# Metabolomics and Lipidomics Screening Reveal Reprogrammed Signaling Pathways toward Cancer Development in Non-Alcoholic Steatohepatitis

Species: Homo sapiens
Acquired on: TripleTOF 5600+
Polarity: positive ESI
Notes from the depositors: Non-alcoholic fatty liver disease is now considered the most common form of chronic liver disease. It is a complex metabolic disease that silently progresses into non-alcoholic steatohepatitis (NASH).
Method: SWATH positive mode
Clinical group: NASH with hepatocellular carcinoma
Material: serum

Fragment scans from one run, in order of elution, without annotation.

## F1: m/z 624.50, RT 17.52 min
#M/Z;RelativeIntensity
534.296;100
610.185;69
616.177;60
611.188;54
355.071;53
617.180;42
535.296;33
612.181;30
613.260;20
518.319;18
221.085;18
356.078;15
475.226;15
613.185;14

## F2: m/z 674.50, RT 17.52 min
#M/Z;RelativeIntensity
534.294;100
616.175;44
535.293;27
475.221;23
617.169;21
429.090;19
355.066;17
536.299;17
666.191;14
668.389;14
654.131;14
389.112;13
651.395;12
666.402;11

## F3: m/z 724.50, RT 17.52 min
#M/Z;RelativeIntensity
534.288;100
535.299;23
518.317;20
475.212;20
713.271;16
712.448;16
719.343;12
708.426;12
718.346;12
707.446;11
722.480;11
706.388;10
710.405;10
536.296;10

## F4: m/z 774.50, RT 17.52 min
#M/Z;RelativeIntensity
534.296;100
753.486;37
758.217;29
760.233;28
535.302;25
759.436;18
762.485;15
759.216;15
765.367;14
518.325;14
755.445;14
769.261;13
754.464;11
536.298;11

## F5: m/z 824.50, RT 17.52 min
#M/Z;RelativeIntensity
518.325;100
534.298;93
535.299;32
519.328;29
536.295;15
520.331;9
475.215;8
818.370;7
816.062;6
459.261;6
804.489;6
476.233;6
819.385;5
537.299;5

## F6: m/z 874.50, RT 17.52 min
#M/Z;RelativeIntensity
534.295;100
518.323;33
535.297;29
536.292;16
519.317;11
475.219;9
866.490;7
871.470;6
496.340;6
868.503;6
584.305;5
872.532;5
863.481;5
853.523;4

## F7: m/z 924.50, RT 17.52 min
#M/Z;RelativeIntensity
534.294;100
535.294;29
518.321;26
906.252;16
922.008;10
519.328;10
536.296;10
907.259;9
910.486;9
475.232;8
922.525;8
906.474;7
537.302;7
909.485;7

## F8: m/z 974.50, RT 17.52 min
#M/Z;RelativeIntensity
534.295;100
518.322;43
535.292;23
496.332;23
536.299;15
519.331;14
964.322;11
616.169;8
959.550;8
962.572;7
475.216;7
960.168;7
497.350;7
968.340;6

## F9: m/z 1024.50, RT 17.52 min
#M/Z;RelativeIntensity
534.298;100
1013.655;48
518.320;29
535.298;29
1014.654;24
536.302;15
1015.668;11
519.320;10
1005.564;8
1008.481;7
496.341;7
1010.526;7
475.221;6
1008.788;6

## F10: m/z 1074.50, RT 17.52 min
#M/Z;RelativeIntensity
534.296;100
535.301;20
518.325;14
536.293;10
1052.605;9
519.318;8
475.217;7
1053.585;7
1051.602;7
1067.661;7
1066.423;7
1062.568;7
1071.734;6
1064.560;6

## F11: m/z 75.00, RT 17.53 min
#M/Z;RelativeIntensity
59.050;100
69.045;23
53.002;19
61.030;13
70.065;9
60.051;9
72.082;8
56.051;6
65.038;5
51.024;5
58.066;5
63.997;4
60.081;3
73.059;3

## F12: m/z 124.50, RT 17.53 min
#M/Z;RelativeIntensity
118.086;100
58.064;59
119.083;27
59.048;26
73.064;22
59.071;21
122.096;20
72.080;16
65.038;15
77.038;14
91.051;14
93.058;12
121.028;12
120.082;11

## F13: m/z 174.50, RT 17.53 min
#M/Z;RelativeIntensity
158.152;100
149.022;76
135.042;36
73.063;33
59.047;31
93.068;27
135.105;24
146.094;24
117.067;21
158.096;18
107.048;18
172.099;17
105.068;17
77.037;16

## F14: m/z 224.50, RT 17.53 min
#M/Z;RelativeIntensity
205.159;100
149.023;98
220.185;38
177.053;32
159.065;29
207.165;28
206.165;28
217.109;27
165.054;24
93.070;24
219.170;22
129.068;20
133.100;19
173.082;19

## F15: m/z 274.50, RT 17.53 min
#M/Z;RelativeIntensity
149.024;100
256.300;15
150.026;13
205.087;6
249.187;5
253.183;4
201.047;4
57.070;4
121.029;4
270.276;4
133.098;3
257.303;3
95.087;3
206.093;3

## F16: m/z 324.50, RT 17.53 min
#M/Z;RelativeIntensity
147.082;100
304.303;75
305.305;22
277.217;21
209.118;13
148.085;12
91.054;12
295.230;12
119.086;11
212.237;10
237.115;9
293.216;6
269.138;5
278.220;5

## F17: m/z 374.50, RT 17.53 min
#M/Z;RelativeIntensity
147.079;100
149.023;95
351.207;49
275.262;45
363.158;41
367.193;39
148.084;35
371.113;30
339.246;26
296.296;25
355.108;25
107.069;23
341.261;23
365.275;23

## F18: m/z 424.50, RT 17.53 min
#M/Z;RelativeIntensity
415.323;100
59.060;80
409.291;78
407.292;75
147.079;74
389.276;73
401.302;68
223.132;65
149.023;64
405.150;64
408.306;61
397.307;60
393.292;58
333.277;56

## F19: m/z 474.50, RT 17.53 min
#M/Z;RelativeIntensity
184.072;100
104.105;35
185.076;23
313.273;16
124.999;10
258.111;8
86.095;8
419.259;6
166.062;4
105.109;4
314.278;4
186.077;3
445.124;3
429.093;3

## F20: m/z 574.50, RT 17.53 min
#M/Z;RelativeIntensity
496.345;100
568.345;68
569.331;58
518.330;51
570.348;45
534.296;29
551.199;26
559.204;26
525.245;23
497.346;21
561.318;21
184.072;21
441.103;20
565.321;19

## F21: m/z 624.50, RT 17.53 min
#M/Z;RelativeIntensity
534.296;100
616.177;79
610.182;77
355.067;46
611.189;38
535.297;35
617.180;34
612.185;26
475.220;21
608.229;20
356.074;18
518.321;15
221.083;15
614.180;13

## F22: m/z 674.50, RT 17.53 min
#M/Z;RelativeIntensity
534.295;100
535.295;28
616.170;26
475.226;19
663.407;15
617.177;14
341.019;12
655.331;12
429.089;12
667.353;11
658.370;11
518.319;11
147.080;10
654.135;10

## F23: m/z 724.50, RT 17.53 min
#M/Z;RelativeIntensity
534.299;100
535.300;25
709.254;18
518.332;18
475.235;15
387.096;14
710.393;14
715.348;14
706.380;13
708.444;13
720.286;12
722.515;11
717.450;11
702.342;11

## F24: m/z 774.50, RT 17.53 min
#M/Z;RelativeIntensity
534.295;100
753.476;38
535.294;32
754.487;31
759.232;30
518.323;19
758.229;18
770.465;17
536.296;14
503.102;13
756.088;13
755.476;13
769.330;12
475.220;11

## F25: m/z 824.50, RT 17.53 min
#M/Z;RelativeIntensity
534.294;100
518.321;92
519.324;35
535.300;25
536.299;12
475.221;11
459.262;7
819.372;7
520.324;6
476.217;5
814.434;5
817.449;4
806.463;4
496.340;4

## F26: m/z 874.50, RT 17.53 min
#M/Z;RelativeIntensity
534.294;100
518.319;33
535.293;29
869.512;12
519.328;10
496.335;10
868.502;7
584.310;7
872.516;7
475.217;7
536.292;7
870.510;6
853.526;6
861.456;6

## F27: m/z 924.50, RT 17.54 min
#M/Z;RelativeIntensity
534.297;100
518.324;37
535.300;27
911.459;11
536.298;9
915.952;9
922.023;8
906.937;8
519.326;7
912.587;7
475.227;7
921.524;6
910.274;6
910.523;6

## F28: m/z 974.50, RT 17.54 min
#M/Z;RelativeIntensity
534.298;100
518.325;35
535.299;29
496.346;21
616.177;19
964.312;18
965.305;18
536.306;13
519.333;11
475.223;9
963.551;7
497.346;7
970.625;6
969.941;6

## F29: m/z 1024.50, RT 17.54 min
#M/Z;RelativeIntensity
534.298;100
1013.665;58
535.304;31
1014.651;28
518.327;26
536.307;12
1016.674;11
1015.676;11
1008.610;8
519.330;8
1021.607;8
496.345;8
876.019;7
475.226;7

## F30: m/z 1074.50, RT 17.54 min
#M/Z;RelativeIntensity
534.298;100
535.299;33
518.320;11
1063.659;11
536.290;10
1055.538;10
475.224;10
1060.580;9
1059.632;9
1053.391;8
1066.660;8
584.308;8
1070.485;7
1054.640;7

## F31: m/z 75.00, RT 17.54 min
#M/Z;RelativeIntensity
59.048;100
69.044;18
53.001;16
70.065;10
53.039;9
60.076;8
61.027;8
72.080;8
56.047;8
55.054;8
65.037;8
60.046;6
73.065;4
58.061;4

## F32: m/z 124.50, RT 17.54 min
#M/Z;RelativeIntensity
118.087;100
119.085;78
58.064;57
91.052;46
73.065;38
59.049;35
65.037;27
59.072;22
120.083;17
79.052;16
108.079;15
72.081;15
109.075;13
121.027;13

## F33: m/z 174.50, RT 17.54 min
#M/Z;RelativeIntensity
158.152;100
149.021;84
135.044;58
135.101;37
73.063;34
162.112;31
163.038;29
69.070;26
150.024;26
143.074;24
105.069;23
79.052;23
65.038;22
164.140;21

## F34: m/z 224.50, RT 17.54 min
#M/Z;RelativeIntensity
205.160;100
149.024;85
165.057;36
159.067;28
77.038;26
220.182;25
91.055;23
93.068;22
55.054;20
129.070;19
81.069;19
155.088;19
145.104;19
222.111;18

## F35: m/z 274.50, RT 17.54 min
#M/Z;RelativeIntensity
149.024;100
256.302;18
150.028;11
205.085;8
249.189;7
57.070;6
253.180;5
201.048;4
121.029;4
251.200;3
257.304;3
270.280;3
133.099;2
271.197;2

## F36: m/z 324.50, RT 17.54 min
#M/Z;RelativeIntensity
147.081;100
304.301;33
148.084;14
119.085;12
305.304;10
277.218;10
209.117;6
212.238;6
91.055;6
295.229;5
237.114;5
312.331;3
269.141;3
267.199;3

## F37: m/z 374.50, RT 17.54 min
#M/Z;RelativeIntensity
147.079;100
149.022;48
371.108;37
351.214;32
148.083;29
371.283;26
367.191;24
363.161;24
369.186;22
275.255;20
353.213;15
349.271;15
341.250;14
282.280;14

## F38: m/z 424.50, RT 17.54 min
#M/Z;RelativeIntensity
185.118;100
186.122;30
139.113;26
407.268;18
406.268;17
203.130;16
415.308;16
315.253;14
121.102;14
71.086;14
403.267;13
147.078;13
402.265;13
297.245;12

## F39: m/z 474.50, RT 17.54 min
#M/Z;RelativeIntensity
184.074;100
104.108;35
185.077;18
313.275;18
125.000;10
258.112;7
86.097;7
419.259;5
166.064;5
341.017;4
314.282;4
105.110;4
445.118;4
186.077;3

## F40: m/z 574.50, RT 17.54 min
#M/Z;RelativeIntensity
496.339;100
568.335;69
569.324;51
518.322;46
559.197;38
570.338;36
441.102;34
497.342;30
525.238;28
559.305;25
561.328;24
521.249;24
565.352;22
534.303;21

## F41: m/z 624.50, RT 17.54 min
#M/Z;RelativeIntensity
534.293;100
610.188;75
616.176;57
611.177;45
355.069;43
612.177;28
535.291;28
617.189;27
475.216;16
608.225;16
613.253;16
536.299;16
356.071;15
518.320;14

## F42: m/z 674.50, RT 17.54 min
#M/Z;RelativeIntensity
534.297;100
616.185;42
535.297;35
147.079;32
475.225;21
668.179;19
657.383;19
341.026;18
429.091;18
536.292;18
349.137;17
617.174;16
665.390;15
655.139;15

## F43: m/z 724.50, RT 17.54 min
#M/Z;RelativeIntensity
534.293;100
387.086;63
518.317;25
371.113;21
702.354;17
535.297;16
713.471;16
710.334;14
709.415;14
475.213;14
349.130;13
584.322;13
701.399;12
706.434;12

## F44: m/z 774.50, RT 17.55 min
#M/Z;RelativeIntensity
534.295;100
758.223;36
753.471;36
535.303;28
760.220;23
536.298;22
754.492;21
751.480;19
765.435;18
475.225;18
518.324;16
770.338;14
281.054;13
765.325;12

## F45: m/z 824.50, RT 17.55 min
#M/Z;RelativeIntensity
534.299;100
518.324;77
535.303;27
519.329;26
536.301;12
475.227;8
812.512;6
820.483;6
806.399;6
813.354;5
819.368;5
520.334;5
459.250;5
818.416;5

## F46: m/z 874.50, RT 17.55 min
#M/Z;RelativeIntensity
534.298;100
518.325;37
535.298;29
536.299;14
868.520;12
519.325;12
856.498;10
475.221;9
496.334;8
869.506;8
857.524;7
584.319;7
858.505;7
871.531;7

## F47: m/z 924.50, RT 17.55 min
#M/Z;RelativeIntensity
534.293;100
518.318;32
535.300;27
536.294;12
907.258;10
922.012;9
912.539;9
519.320;9
911.500;9
475.227;9
915.520;7
616.173;7
905.970;6
906.532;6

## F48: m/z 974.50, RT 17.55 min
#M/Z;RelativeIntensity
534.299;100
964.310;41
535.302;37
616.176;34
518.326;32
496.344;23
965.327;21
536.303;15
519.333;12
617.190;11
972.639;8
497.349;8
951.572;7
965.523;7

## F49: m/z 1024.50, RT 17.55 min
#M/Z;RelativeIntensity
534.299;100
1013.655;40
518.327;39
535.301;30
1014.654;21
536.299;16
1015.634;8
1021.884;7
1003.636;7
1004.604;7
1004.005;7
519.331;6
496.342;5
889.980;5

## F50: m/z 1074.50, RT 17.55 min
#M/Z;RelativeIntensity
534.295;100
535.296;30
1062.646;14
518.317;12
1068.636;10
1071.109;9
1063.687;9
1069.593;9
1056.631;8
1065.631;8
475.223;8
1055.583;7
1061.534;7
1054.504;7

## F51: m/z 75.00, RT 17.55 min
#M/Z;RelativeIntensity
59.049;100
69.043;22
53.001;15
61.033;14
60.045;13
72.081;8
70.063;7
65.039;6
58.062;5
60.077;5
72.045;4
53.038;4
58.026;3
56.050;2

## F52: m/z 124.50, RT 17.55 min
#M/Z;RelativeIntensity
118.085;100
119.084;75
58.065;57
91.053;43
65.037;39
59.049;38
73.064;31
117.068;23
59.071;21
122.095;17
120.086;17
77.038;15
72.081;14
108.077;14

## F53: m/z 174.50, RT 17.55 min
#M/Z;RelativeIntensity
158.155;100
149.023;54
135.047;37
135.104;35
162.116;24
73.066;22
149.118;21
102.091;21
152.144;21
171.149;19
170.096;19
91.055;18
152.066;18
133.066;18

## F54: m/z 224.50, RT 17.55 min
#M/Z;RelativeIntensity
205.162;100
149.025;68
220.184;32
217.109;25
159.068;23
165.055;22
177.055;22
219.177;20
207.176;18
177.129;16
173.086;16
145.102;16
73.066;14
205.115;14

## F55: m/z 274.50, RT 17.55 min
#M/Z;RelativeIntensity
149.025;100
150.028;19
256.301;18
205.088;8
57.071;5
249.187;5
253.182;4
121.029;4
201.047;4
255.199;3
257.305;3
151.112;2
119.086;2
270.314;2

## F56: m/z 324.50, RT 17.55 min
#M/Z;RelativeIntensity
147.079;100
304.300;25
148.084;16
119.084;13
277.217;12
237.112;7
305.305;6
295.229;6
209.116;4
91.052;4
212.237;4
269.139;4
279.232;3
307.228;3

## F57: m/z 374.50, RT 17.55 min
#M/Z;RelativeIntensity
147.079;100
149.022;40
148.083;34
371.111;31
351.206;23
355.072;23
363.160;20
367.183;18
352.226;14
275.260;13
371.264;13
349.132;13
282.282;12
353.216;12

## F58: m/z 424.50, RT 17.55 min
#M/Z;RelativeIntensity
415.295;100
419.295;97
147.081;85
59.061;71
407.180;67
409.273;54
411.244;53
383.273;51
414.304;51
185.118;51
149.025;47
409.195;46
401.302;46
407.283;43

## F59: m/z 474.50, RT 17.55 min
#M/Z;RelativeIntensity
184.074;100
104.107;33
185.078;19
313.276;16
125.001;9
86.097;7
258.112;7
419.259;6
166.064;5
341.023;4
314.281;4
105.111;3
445.123;3
186.080;3

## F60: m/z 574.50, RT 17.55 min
#M/Z;RelativeIntensity
496.337;100
568.332;88
569.330;72
570.340;69
559.198;66
521.245;52
518.320;44
534.305;43
441.104;42
525.241;42
509.264;35
497.344;29
551.201;28
563.348;27

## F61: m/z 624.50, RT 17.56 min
#M/Z;RelativeIntensity
534.291;100
610.183;84
616.173;76
355.068;56
611.187;49
612.174;48
535.293;34
617.176;25
221.085;23
613.281;20
356.071;19
613.178;18
536.304;18
518.322;15

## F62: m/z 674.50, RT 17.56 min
#M/Z;RelativeIntensity
534.297;100
147.082;43
616.180;32
535.305;32
387.091;19
672.391;19
536.303;19
429.091;17
475.229;16
654.142;16
349.140;16
371.120;15
518.327;13
663.421;13

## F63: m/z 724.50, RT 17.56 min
#M/Z;RelativeIntensity
387.090;100
534.293;81
371.112;31
349.131;29
535.300;29
388.097;25
709.411;23
720.452;20
712.535;18
701.360;18
713.265;15
147.081;15
708.174;14
698.272;14

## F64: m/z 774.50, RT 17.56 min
#M/Z;RelativeIntensity
534.294;100
759.224;27
535.299;26
753.473;20
758.233;19
769.373;15
758.375;15
754.493;14
760.227;14
758.096;13
771.410;13
763.482;11
475.218;11
518.328;10

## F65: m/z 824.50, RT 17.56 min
#M/Z;RelativeIntensity
534.294;100
518.319;74
535.297;30
519.324;22
536.294;14
496.341;12
475.227;10
459.246;9
813.454;7
820.491;6
520.331;5
816.185;4
497.335;4
818.539;4

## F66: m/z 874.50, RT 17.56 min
#M/Z;RelativeIntensity
534.299;100
518.323;39
535.298;34
536.295;17
869.485;11
496.342;11
867.475;9
872.501;9
475.229;7
853.584;7
568.348;6
544.237;6
856.388;6
852.349;6

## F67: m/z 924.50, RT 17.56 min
#M/Z;RelativeIntensity
534.295;100
518.320;27
535.299;27
913.508;14
519.323;10
536.296;10
475.223;8
920.514;8
810.296;7
906.446;7
902.537;7
496.335;7
910.487;6
907.276;6

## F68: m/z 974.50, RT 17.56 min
#M/Z;RelativeIntensity
534.298;100
616.176;47
964.293;39
518.320;35
535.301;29
965.307;28
617.180;23
496.343;20
536.297;14
519.321;11
966.299;10
959.505;8
958.588;7
476.238;6

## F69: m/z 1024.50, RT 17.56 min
#M/Z;RelativeIntensity
534.294;100
1013.646;53
1014.650;43
535.293;28
518.317;28
1015.658;15
1021.538;12
1016.642;12
519.317;11
1013.579;9
536.293;8
1003.582;7
1005.935;7
1009.571;7

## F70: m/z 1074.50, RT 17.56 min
#M/Z;RelativeIntensity
534.291;100
535.299;36
518.315;17
1056.479;10
536.290;9
1063.588;9
1057.501;9
1069.595;8
475.214;7
1071.672;7
1059.481;7
1072.501;7
1072.162;7
1063.667;6

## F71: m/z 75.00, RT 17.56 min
#M/Z;RelativeIntensity
59.051;100
69.044;24
60.048;15
53.038;15
51.022;14
61.031;10
58.032;10
53.004;8
72.045;6
65.036;6
58.871;5
57.050;5
70.066;5
73.062;4

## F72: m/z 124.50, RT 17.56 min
#M/Z;RelativeIntensity
118.086;100
119.085;95
91.053;46
58.064;42
73.064;36
77.037;34
59.049;33
65.037;32
72.080;26
117.068;23
115.054;19
59.071;17
121.027;17
79.055;16

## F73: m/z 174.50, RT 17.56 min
#M/Z;RelativeIntensity
158.155;100
149.025;72
135.046;48
73.064;33
135.103;28
130.068;24
162.115;23
133.067;22
107.050;21
105.071;20
156.081;19
170.096;19
91.055;18
161.099;18

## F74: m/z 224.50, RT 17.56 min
#M/Z;RelativeIntensity
205.159;100
149.024;79
220.182;39
165.059;24
219.178;21
145.102;21
159.065;20
173.083;19
177.132;18
203.064;17
207.173;17
121.066;16
91.056;16
161.096;16

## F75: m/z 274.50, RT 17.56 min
#M/Z;RelativeIntensity
149.023;100
150.025;12
256.297;12
205.085;6
249.185;5
57.070;4
121.028;4
253.179;3
201.045;3
255.181;3
270.276;3
257.302;3
197.119;2
203.100;2

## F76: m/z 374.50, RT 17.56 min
#M/Z;RelativeIntensity
147.082;100
148.085;27
149.024;25
371.119;19
367.189;15
351.206;12
349.140;11
371.260;10
341.254;10
363.161;9
282.284;8
129.059;8
333.276;8
355.074;8

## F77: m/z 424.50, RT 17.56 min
#M/Z;RelativeIntensity
59.061;100
147.083;97
185.120;76
407.186;67
149.025;63
415.319;53
422.301;51
393.275;50
377.281;50
419.315;49
405.160;48
359.291;44
421.329;44
375.275;42

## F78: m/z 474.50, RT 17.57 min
#M/Z;RelativeIntensity
184.073;100
104.106;38
185.076;18
313.274;16
125.000;9
86.095;6
258.109;6
445.124;5
314.277;5
166.063;5
419.252;4
341.019;4
105.109;3
446.123;3

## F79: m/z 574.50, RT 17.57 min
#M/Z;RelativeIntensity
568.337;100
559.201;95
496.340;92
569.321;80
441.099;72
521.243;51
518.317;51
570.345;50
497.349;43
403.149;42
525.234;39
509.261;39
104.107;35
560.197;33

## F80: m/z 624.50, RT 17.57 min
#M/Z;RelativeIntensity
534.298;100
610.190;80
611.185;65
616.175;60
355.071;49
535.298;33
612.187;31
617.186;31
613.194;18
475.225;17
608.233;16
615.247;16
356.075;15
536.302;14

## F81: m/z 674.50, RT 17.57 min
#M/Z;RelativeIntensity
534.300;100
147.082;81
349.136;63
616.174;58
429.088;23
535.298;21
657.362;19
475.216;18
387.095;17
617.184;16
669.352;16
667.398;16
350.144;15
371.118;14

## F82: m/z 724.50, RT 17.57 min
#M/Z;RelativeIntensity
387.089;100
534.292;40
371.115;34
349.136;26
388.093;22
147.079;18
518.313;17
535.292;16
713.222;14
707.413;14
389.095;13
719.241;12
717.350;12
372.118;9

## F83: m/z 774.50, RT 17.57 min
#M/Z;RelativeIntensity
534.289;100
758.221;48
535.294;32
759.226;31
765.489;31
753.477;28
407.191;21
518.314;21
760.212;20
758.088;19
536.294;17
755.488;17
766.450;15
387.084;15

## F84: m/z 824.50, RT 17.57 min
#M/Z;RelativeIntensity
534.295;100
518.323;77
519.326;27
535.296;22
536.299;14
817.442;10
818.350;9
811.368;8
496.343;8
822.360;7
475.214;7
813.327;7
814.438;7
804.456;6

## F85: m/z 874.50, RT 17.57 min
#M/Z;RelativeIntensity
534.298;100
518.321;36
535.302;34
536.305;14
859.526;11
475.221;8
855.528;8
543.227;8
857.568;8
857.447;8
854.551;8
521.243;7
496.349;7
856.965;7

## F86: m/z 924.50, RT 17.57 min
#M/Z;RelativeIntensity
534.295;100
535.301;28
518.325;23
475.229;14
519.322;10
536.301;10
921.499;10
921.980;9
922.349;9
915.477;8
913.501;8
922.482;8
905.949;8
908.243;8

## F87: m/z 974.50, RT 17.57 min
#M/Z;RelativeIntensity
534.297;100
964.302;61
616.178;55
965.307;45
518.324;38
535.297;33
617.181;33
496.340;20
966.316;14
536.300;12
519.326;11
497.351;9
475.218;8
844.254;7

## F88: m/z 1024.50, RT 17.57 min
#M/Z;RelativeIntensity
534.294;100
518.321;31
535.299;29
1014.659;14
519.316;12
1013.657;12
1016.607;12
1019.688;11
536.311;9
496.342;8
584.309;8
1014.592;7
1008.601;7
1002.255;7

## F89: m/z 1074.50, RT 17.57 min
#M/Z;RelativeIntensity
534.296;100
535.302;25
518.320;19
1057.516;16
1067.481;12
1053.525;12
1064.596;12
1062.266;9
1051.586;9
536.295;9
1071.607;8
1058.506;8
1068.579;8
1069.582;7

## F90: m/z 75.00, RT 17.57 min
#M/Z;RelativeIntensity
59.051;100
69.046;17
58.030;16
61.032;12
73.063;9
53.004;9
60.081;8
60.052;8
72.081;7
72.046;7
53.041;7
70.050;6
70.065;5
65.043;4

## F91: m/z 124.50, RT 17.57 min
#M/Z;RelativeIntensity
119.088;100
118.087;82
91.055;69
58.066;58
59.051;39
77.038;34
65.040;31
73.066;28
117.071;25
79.055;24
120.088;24
115.054;21
103.057;19
59.072;16
